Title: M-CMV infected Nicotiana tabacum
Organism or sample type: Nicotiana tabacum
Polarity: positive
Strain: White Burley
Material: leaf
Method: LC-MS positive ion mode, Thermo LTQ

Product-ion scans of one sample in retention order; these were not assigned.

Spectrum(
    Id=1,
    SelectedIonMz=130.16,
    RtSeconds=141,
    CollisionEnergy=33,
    msms=[(73.90,3),(130.08,100)]
)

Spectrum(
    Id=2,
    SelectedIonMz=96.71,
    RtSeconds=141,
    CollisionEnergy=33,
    msms=[(68.82,1),(78.88,1),(96.90,100)]
)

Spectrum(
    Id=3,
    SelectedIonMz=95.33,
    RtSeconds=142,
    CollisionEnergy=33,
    msms=[(93.91,72),(94.89,100),(95.81,73)]
)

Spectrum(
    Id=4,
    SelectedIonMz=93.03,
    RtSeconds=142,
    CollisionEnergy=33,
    msms=[(59.95,1),(60.90,1),(75.05,3),(92.86,100)]
)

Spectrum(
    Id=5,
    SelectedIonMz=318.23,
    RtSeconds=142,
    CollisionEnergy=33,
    msms=[(121.06,5),(179.10,4),(180.20,6),(186.97,14),(205.03,68),(229.08,33),(246.60,4),(247.22,50),(265.18,100),(300.97,84)]
)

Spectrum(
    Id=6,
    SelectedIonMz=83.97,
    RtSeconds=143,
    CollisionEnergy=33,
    msms=[(84.00,100)]
)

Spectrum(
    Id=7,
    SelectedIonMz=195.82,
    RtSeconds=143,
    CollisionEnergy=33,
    msms=[(162.93,13),(163.84,100),(177.14,5),(178.12,6),(181.78,5)]
)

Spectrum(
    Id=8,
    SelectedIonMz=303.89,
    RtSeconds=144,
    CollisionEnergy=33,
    msms=[(187.04,9),(199.03,30),(285.31,6),(286.38,59),(287.00,100)]
)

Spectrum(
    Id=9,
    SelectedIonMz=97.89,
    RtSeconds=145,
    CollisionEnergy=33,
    msms=[(68.95,2),(97.97,100)]
)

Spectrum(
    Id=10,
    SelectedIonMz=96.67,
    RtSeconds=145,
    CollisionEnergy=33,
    msms=[(54.93,1),(67.96,1),(68.97,1),(96.95,100)]
)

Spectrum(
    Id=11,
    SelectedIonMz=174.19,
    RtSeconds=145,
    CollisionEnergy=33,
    msms=[(72.06,8),(99.95,31),(113.94,24),(118.03,77),(128.11,13),(140.95,8),(155.08,9),(156.15,51),(157.00,31),(174.14,100)]
)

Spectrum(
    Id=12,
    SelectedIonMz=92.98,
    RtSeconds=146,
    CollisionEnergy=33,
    msms=[(60.90,1),(64.01,1),(74.98,2),(92.97,100)]
)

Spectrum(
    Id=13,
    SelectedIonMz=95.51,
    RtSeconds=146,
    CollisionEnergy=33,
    msms=[(66.91,1),(93.00,1),(95.84,100)]
)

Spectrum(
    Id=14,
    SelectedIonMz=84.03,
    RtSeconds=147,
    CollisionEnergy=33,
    msms=[(82.86,2),(83.87,100)]
)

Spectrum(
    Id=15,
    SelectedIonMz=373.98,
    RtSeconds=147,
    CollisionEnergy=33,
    msms=[(177.09,23),(194.95,100),(357.08,6)]
)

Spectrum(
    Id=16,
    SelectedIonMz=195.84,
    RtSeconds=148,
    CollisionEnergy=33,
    msms=[(163.24,22),(163.88,100),(177.03,7),(178.05,6)]
)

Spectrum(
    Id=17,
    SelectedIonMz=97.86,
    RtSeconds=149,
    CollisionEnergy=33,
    msms=[(54.89,1),(68.92,1),(97.89,100)]
)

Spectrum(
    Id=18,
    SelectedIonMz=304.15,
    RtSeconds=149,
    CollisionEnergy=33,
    msms=[(198.97,17),(225.03,8),(286.02,5),(286.82,100)]
)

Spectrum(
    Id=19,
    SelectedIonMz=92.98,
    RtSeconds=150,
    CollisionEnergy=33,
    msms=[(60.98,3),(62.03,1),(73.82,1),(74.84,2),(93.00,100)]
)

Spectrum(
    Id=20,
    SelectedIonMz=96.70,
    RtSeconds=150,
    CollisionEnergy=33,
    msms=[(95.92,80),(96.92,100)]
)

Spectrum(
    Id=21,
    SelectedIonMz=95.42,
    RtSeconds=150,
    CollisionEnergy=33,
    msms=[(93.91,100)]
)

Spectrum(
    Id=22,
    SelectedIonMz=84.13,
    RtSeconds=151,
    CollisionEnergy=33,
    msms=[(55.04,1),(65.95,1),(67.93,1),(83.83,100)]
)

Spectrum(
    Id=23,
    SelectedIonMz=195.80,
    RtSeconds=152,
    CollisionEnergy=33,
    msms=[(163.14,19),(163.84,100),(177.02,5),(177.98,6),(181.68,5)]
)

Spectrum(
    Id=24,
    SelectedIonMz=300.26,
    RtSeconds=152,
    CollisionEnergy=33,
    msms=[(283.21,100)]
)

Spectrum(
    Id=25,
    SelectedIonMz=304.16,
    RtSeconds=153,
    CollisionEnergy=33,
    msms=[(106.93,5),(199.13,16),(268.79,9),(285.72,6),(286.86,100)]
)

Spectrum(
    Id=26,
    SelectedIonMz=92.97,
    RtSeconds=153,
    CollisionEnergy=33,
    msms=[(60.87,3),(74.75,2),(84.85,1),(92.87,100)]
)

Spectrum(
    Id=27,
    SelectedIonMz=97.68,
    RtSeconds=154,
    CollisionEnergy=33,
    msms=[(54.88,2),(68.95,3),(97.90,100)]
)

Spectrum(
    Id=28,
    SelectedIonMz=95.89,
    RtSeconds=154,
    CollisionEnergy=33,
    msms=[(94.95,82),(95.89,100)]
)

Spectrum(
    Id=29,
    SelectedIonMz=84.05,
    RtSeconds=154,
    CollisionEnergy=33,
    msms=[(83.91,100)]
)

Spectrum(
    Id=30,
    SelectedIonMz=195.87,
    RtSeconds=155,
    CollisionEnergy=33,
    msms=[(163.13,17),(163.88,100),(176.98,4),(178.06,6)]
)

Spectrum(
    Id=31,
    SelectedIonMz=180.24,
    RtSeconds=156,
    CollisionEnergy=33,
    msms=[(131.97,7),(133.01,69),(133.94,100),(135.04,20),(148.02,5),(150.96,8),(151.97,7),(161.01,7),(162.07,14),(163.02,82)]
)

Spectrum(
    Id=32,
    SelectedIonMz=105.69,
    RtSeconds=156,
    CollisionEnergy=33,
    msms=[(59.89,2),(73.00,3),(86.87,2),(87.94,6),(88.83,4),(105.97,100)]
)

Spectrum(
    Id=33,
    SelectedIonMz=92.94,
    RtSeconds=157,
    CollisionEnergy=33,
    msms=[(84.03,1),(92.99,100)]
)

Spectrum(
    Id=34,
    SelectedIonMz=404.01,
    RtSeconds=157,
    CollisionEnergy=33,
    msms=[(180.12,4),(207.07,22),(225.04,100),(386.52,4)]
)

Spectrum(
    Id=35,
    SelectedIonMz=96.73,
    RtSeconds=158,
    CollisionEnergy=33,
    msms=[(68.95,1),(96.90,100)]
)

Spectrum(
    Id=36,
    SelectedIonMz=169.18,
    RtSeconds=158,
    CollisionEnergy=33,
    msms=[(151.04,100),(152.00,6)]
)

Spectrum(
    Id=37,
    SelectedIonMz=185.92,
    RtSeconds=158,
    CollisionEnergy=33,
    msms=[(109.93,51),(110.92,6),(167.02,24),(168.07,8),(169.00,100)]
)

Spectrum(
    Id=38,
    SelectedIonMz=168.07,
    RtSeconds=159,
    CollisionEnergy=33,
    msms=[(149.89,41),(150.93,100)]
)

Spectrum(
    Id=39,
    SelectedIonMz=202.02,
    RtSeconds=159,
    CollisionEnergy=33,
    msms=[(145.00,6),(154.99,7),(155.98,12),(169.07,9),(170.04,8),(173.15,14),(174.15,11),(183.09,41),(184.20,40),(184.97,100)]
)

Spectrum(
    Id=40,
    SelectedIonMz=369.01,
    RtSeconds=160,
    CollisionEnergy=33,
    msms=[(110.05,5),(185.07,100)]
)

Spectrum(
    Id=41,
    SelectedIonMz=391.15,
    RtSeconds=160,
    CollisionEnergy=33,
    msms=[(207.11,100)]
)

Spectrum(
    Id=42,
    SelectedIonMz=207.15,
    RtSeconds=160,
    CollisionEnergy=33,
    msms=[(122.04,18),(146.93,25),(166.82,18),(173.91,26),(175.18,27),(175.95,16),(179.16,23),(188.23,85),(189.20,100),(190.14,90)]
)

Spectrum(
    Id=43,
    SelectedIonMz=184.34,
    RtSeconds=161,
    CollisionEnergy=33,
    msms=[(108.80,10),(109.94,100),(165.99,4),(166.99,39)]
)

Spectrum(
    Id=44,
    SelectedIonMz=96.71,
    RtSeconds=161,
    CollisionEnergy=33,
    msms=[(95.84,61),(96.89,100)]
)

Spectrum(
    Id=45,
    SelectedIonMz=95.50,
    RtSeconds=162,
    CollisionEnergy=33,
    msms=[(94.99,100)]
)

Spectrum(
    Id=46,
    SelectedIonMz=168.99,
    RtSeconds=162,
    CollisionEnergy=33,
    msms=[(140.97,5),(150.08,30),(151.08,100)]
)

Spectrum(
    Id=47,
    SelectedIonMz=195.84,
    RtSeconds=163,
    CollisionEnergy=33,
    msms=[(163.10,16),(163.83,100),(177.09,5),(178.04,5),(181.66,5)]
)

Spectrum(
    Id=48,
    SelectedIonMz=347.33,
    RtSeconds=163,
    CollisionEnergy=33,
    msms=[(311.24,10),(329.22,100),(330.33,24)]
)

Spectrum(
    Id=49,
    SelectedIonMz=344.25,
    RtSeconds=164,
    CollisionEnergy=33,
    msms=[(327.26,100)]
)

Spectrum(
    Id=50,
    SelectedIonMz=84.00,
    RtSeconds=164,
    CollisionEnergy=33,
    msms=[(82.90,2),(83.88,100)]
)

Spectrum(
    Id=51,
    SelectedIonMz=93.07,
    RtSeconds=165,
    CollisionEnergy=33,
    msms=[(62.06,1),(74.08,1),(91.00,2),(93.01,100)]
)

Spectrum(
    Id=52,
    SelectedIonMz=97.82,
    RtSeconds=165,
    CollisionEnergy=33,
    msms=[(54.96,1),(68.89,2),(69.91,1),(97.93,100)]
)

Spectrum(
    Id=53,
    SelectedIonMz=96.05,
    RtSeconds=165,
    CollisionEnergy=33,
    msms=[(94.82,92),(95.87,100)]
)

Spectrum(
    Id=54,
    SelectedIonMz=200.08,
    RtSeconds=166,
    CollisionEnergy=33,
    msms=[(153.87,100),(182.94,10)]
)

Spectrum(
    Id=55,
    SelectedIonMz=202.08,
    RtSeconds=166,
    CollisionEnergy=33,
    msms=[(154.05,4),(155.10,26),(156.06,100),(184.97,10)]
)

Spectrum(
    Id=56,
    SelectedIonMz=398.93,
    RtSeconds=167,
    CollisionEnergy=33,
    msms=[(153.98,13),(200.07,100)]
)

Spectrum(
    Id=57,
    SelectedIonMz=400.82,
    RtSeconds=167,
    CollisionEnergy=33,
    msms=[(153.94,11),(155.04,7),(200.10,100),(201.06,82),(202.12,10)]
)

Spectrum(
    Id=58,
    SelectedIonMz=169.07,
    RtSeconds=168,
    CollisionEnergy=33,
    msms=[(141.04,9),(150.10,28),(151.08,100),(152.03,23)]
)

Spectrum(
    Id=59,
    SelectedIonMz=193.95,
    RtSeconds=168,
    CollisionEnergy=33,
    msms=[(176.94,100)]
)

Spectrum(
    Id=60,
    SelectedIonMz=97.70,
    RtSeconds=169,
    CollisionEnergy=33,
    msms=[(54.87,2),(68.96,3),(69.97,1),(97.84,100)]
)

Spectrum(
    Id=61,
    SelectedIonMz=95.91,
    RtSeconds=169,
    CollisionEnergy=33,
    msms=[(94.81,90),(95.88,100)]
)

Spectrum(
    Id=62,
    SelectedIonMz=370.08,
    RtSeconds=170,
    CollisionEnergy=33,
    msms=[(335.14,100),(352.98,8)]
)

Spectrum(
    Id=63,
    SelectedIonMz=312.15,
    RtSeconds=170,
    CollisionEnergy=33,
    msms=[(163.14,5),(294.39,12),(295.03,100)]
)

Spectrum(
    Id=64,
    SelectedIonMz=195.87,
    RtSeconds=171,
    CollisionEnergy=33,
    msms=[(163.01,10),(163.97,100),(177.07,5),(178.01,5),(181.61,5)]
)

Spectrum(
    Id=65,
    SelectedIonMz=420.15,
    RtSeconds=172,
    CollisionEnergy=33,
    msms=[(145.05,10),(204.99,10),(217.01,14),(241.15,8),(253.07,12),(258.44,9),(259.12,34),(270.95,22),(277.06,16),(294.90,100)]
)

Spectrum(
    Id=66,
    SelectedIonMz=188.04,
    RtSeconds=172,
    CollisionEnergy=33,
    msms=[(170.90,100)]
)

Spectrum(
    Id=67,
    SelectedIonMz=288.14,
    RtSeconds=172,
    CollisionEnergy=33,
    msms=[(160.81,8),(180.09,6),(217.03,9),(235.10,15),(252.35,16),(252.96,68),(270.80,100)]
)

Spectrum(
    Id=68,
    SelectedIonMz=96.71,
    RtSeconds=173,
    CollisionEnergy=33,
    msms=[(68.92,1),(96.87,100)]
)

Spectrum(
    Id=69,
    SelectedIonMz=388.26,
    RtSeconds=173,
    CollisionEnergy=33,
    msms=[(327.35,6),(371.28,100)]
)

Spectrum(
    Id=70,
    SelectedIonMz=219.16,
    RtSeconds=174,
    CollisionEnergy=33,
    msms=[(182.97,4),(202.16,100),(203.15,6)]
)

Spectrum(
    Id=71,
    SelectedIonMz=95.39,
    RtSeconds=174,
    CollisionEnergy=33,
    msms=[(94.00,16),(94.96,100),(95.87,91)]
)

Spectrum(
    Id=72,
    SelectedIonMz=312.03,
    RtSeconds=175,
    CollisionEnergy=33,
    msms=[(162.89,9),(294.27,14),(294.96,100)]
)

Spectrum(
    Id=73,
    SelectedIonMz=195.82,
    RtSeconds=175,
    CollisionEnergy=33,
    msms=[(163.02,18),(163.82,100),(177.02,8),(177.97,7),(181.87,5)]
)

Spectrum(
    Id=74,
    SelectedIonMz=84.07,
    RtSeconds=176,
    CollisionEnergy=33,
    msms=[(54.96,1),(56.02,1),(83.83,100)]
)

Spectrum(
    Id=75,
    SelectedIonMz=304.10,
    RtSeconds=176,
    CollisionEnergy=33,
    msms=[(199.15,15),(286.76,100)]
)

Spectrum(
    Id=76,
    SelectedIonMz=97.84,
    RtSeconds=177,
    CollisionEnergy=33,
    msms=[(68.84,2),(97.91,100)]
)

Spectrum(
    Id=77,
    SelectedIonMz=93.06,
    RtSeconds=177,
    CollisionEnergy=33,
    msms=[(60.04,1),(64.08,1),(93.00,100)]
)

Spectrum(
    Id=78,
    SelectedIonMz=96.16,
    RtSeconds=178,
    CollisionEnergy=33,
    msms=[(94.93,71),(95.83,100)]
)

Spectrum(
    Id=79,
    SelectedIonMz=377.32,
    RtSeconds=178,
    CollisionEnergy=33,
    msms=[(243.15,100),(244.09,13),(359.19,17)]
)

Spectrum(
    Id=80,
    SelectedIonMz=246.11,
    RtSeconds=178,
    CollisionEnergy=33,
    msms=[(199.94,100),(200.97,6),(229.04,10)]
)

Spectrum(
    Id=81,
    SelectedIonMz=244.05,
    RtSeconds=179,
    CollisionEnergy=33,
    msms=[(197.98,100),(198.94,6),(226.87,11)]
)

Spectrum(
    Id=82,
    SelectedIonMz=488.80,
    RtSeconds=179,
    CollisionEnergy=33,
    msms=[(198.02,20),(199.99,15),(244.02,100),(245.09,16),(246.05,78)]
)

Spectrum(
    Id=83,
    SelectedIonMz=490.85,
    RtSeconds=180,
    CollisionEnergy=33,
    msms=[(197.97,8),(198.98,6),(200.13,20),(201.01,4),(243.97,44),(244.98,38),(245.89,100),(247.01,39)]
)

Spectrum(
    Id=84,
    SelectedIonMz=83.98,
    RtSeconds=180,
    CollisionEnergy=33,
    msms=[(82.94,3),(83.84,100)]
)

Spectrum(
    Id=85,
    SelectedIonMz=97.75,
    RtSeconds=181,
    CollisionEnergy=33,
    msms=[(54.99,1),(68.86,2),(78.99,1),(97.86,100)]
)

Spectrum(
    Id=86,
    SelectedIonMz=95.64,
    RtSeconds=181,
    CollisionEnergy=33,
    msms=[(94.92,95),(95.83,100)]
)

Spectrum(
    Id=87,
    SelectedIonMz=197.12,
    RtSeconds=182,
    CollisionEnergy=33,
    msms=[(149.97,5),(151.09,7),(178.01,83),(178.88,100)]
)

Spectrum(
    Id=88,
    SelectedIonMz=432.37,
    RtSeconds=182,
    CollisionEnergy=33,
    msms=[(216.06,8),(234.19,41),(252.08,38),(270.05,36),(414.37,7),(415.32,100)]
)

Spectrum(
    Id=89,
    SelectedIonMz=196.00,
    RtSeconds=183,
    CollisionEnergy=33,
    msms=[(150.04,7),(164.02,6),(177.91,100)]
)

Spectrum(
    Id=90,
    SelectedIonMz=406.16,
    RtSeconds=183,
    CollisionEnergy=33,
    msms=[(167.17,5),(209.11,100),(227.09,36),(374.21,43),(375.24,5),(388.98,5)]
)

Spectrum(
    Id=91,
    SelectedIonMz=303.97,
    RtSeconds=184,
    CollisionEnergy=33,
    msms=[(199.03,24),(285.35,9),(286.27,22),(286.96,100)]
)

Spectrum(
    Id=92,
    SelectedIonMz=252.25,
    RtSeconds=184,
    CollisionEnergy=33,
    msms=[(107.99,7),(109.91,100),(110.96,8),(121.93,6),(123.01,43),(124.00,21),(224.25,18),(225.10,4),(234.17,14),(235.23,6)]
)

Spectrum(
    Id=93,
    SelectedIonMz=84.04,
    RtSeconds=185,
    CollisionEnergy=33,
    msms=[(83.01,3),(83.91,100)]
)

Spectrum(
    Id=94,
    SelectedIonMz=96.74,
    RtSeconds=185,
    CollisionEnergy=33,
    msms=[(68.90,1),(94.86,1),(96.92,100)]
)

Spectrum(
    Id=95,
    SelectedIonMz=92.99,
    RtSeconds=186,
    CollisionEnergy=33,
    msms=[(59.96,1),(60.90,2),(62.04,1),(72.02,1),(75.04,1),(93.01,100)]
)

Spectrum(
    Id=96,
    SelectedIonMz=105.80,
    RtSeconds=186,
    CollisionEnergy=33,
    msms=[(58.96,1),(59.90,2),(76.90,1),(86.83,3),(87.91,6),(88.98,4),(105.84,100)]
)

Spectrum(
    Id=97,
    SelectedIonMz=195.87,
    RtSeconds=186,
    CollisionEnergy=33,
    msms=[(163.05,15),(163.81,100),(177.00,6),(177.99,7),(181.88,5)]
)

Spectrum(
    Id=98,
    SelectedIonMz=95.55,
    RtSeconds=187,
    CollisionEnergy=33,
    msms=[(66.92,1),(95.79,100)]
)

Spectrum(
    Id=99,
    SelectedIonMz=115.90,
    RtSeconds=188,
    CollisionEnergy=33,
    msms=[(69.98,7),(82.92,4),(83.87,92),(96.92,11),(97.91,4),(115.88,100)]
)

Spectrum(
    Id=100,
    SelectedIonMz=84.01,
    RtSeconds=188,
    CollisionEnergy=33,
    msms=[(83.87,100)]
)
